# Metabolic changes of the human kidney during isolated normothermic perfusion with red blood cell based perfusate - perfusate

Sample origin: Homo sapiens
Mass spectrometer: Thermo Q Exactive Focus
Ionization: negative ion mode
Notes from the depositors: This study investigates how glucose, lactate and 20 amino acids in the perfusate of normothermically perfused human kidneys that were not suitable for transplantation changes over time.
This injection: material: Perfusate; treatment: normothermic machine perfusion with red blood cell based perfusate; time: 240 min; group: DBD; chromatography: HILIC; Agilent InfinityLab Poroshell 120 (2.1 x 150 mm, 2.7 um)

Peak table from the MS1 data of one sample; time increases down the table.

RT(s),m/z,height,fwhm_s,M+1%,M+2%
251,176.884,2.9e4,24,-,-
252,153.868,1.4e5,39,-,-
252,187.051,3.7e4,97,-,-
252,343.885,3.2e4,20,-,-
252,237.861,3.1e4,28,-,-
253,330.918,1.4e5,30,28,41
253,304.078,3.5e4,37,-,-
255,147.056,3.3e4,227,-,-
255,105.019,3.9e4,2,-,-
256,175.124,7.1e4,284,-,-
256,134.854,4.5e4,4,-,-
257,193.854,5.3e4,38,-,-
259,189.861,1.4e5,89,-,-
260,191.858,1.0e5,88,-,-
260,148.970,3.4e4,75,-,-
260,192.077,4.7e4,271,-,-
260,285.270,3.0e4,75,-,-
261,189.139,9.7e4,326,-,-
262,226.057,5.8e4,47,-,-
263,116.010,4.7e4,254,-,-
264,134.937,3.4e4,4,-,-
265,201.906,8.8e4,82,-,-
266,243.062,1.0e5,52,-,-
266,134.853,3.5e4,3,-,-
267,221.104,1.9e5,303,-,-
269,319.152,4.4e4,242,-,-
269,306.057,3.6e4,43,-,-
272,357.937,3.7e4,90,-,-
273,204.924,3.5e4,94,-,-
278,210.088,1.4e5,278,-,-
278,120.996,4.3e4,65,-,-
278,404.014,4.2e4,97,25,-
282,136.898,3.6e4,5,-,-
282,223.082,2.5e5,42,-,-
284,163.061,4.5e4,35,-,-
294,137.072,4.8e4,228,-,-
294,204.066,1.1e5,60,-,-
295,267.073,1.2e5,48,-,-
295,127.001,1.7e5,67,-,-
296,123.056,2.2e5,320,-,-
298,176.983,5.2e4,52,-,-
301,115.040,1.4e5,49,7,-
302,183.934,8.2e4,200,-,-
303,147.004,5.8e4,228,-,-
305,126.905,3.9e4,272,-,-
306,152.939,3.2e4,56,-,-
314,218.876,1.1e5,161,-,-
315,143.035,4.6e4,51,-,-
317,220.873,3.7e4,68,-,-
318,216.880,1.9e5,161,-,-
318,89.046,4.0e4,3,-,-
319,147.066,8.9e4,52,-,-
319,213.186,3.0e4,287,-,-
320,89.046,5.3e4,5,-,-
324,89.047,8.3e4,5,-,-
327,89.002,9.5e4,2,-,-
327,201.122,8.2e4,433,-,-
328,172.088,1.2e5,409,-,-
328,89.001,8.6e4,3,-,-
328,163.008,3.7e4,285,-,-
328,145.077,1.3e5,285,-,-
329,89.046,1.2e5,12,-,-
330,92.034,4.1e4,6,-,-
330,89.002,1.1e5,2,-,-
330,83.025,3.1e4,51,-,-
331,161.072,4.1e4,267,-,-
331,211.082,2.9e4,47,-,-
332,89.001,1.1e5,3,-,-
332,349.073,1.9e5,208,-,-
332,188.949,1.2e5,54,-,-
332,164.091,4.6e4,261,-,-
332,187.001,3.4e4,53,-,-
333,125.900,2.8e4,4,-,-
334,151.061,1.3e5,62,-,-
334,148.980,1.0e5,54,-,-
334,194.093,5.2e4,271,-,-
334,209.129,3.5e4,209,-,-
335,333.131,3.7e4,212,-,-
335,89.047,1.0e5,3,-,-
336,92.034,3.9e4,2,-,-
336,130.066,3.8e4,24,-,-
336,376.110,2.4e5,61,14,-
336,434.051,3.0e4,8,-,-
336,313.051,3.0e4,29,-,-
337,288.985,1.0e5,47,15,-
337,135.027,5.0e4,49,-,-
337,92.034,4.5e4,10,-,-
337,174.040,4.0e4,47,-,-
337,213.004,3.6e4,48,-,-
337,185.012,2.0e5,58,-,-
338,217.012,4.3e4,34,-,-
339,253.119,3.5e4,35,-,-
340,174.056,1.1e5,28,-,-
341,189.046,9.0e4,44,-,-
341,89.003,1.0e5,3,-,-
342,89.047,1.2e5,5,-,-
342,118.927,4.5e4,5,-,-
342,125.001,6.6e4,53,-,-
343,89.002,1.2e5,4,-,-
343,129.017,9.0e4,93,-,-
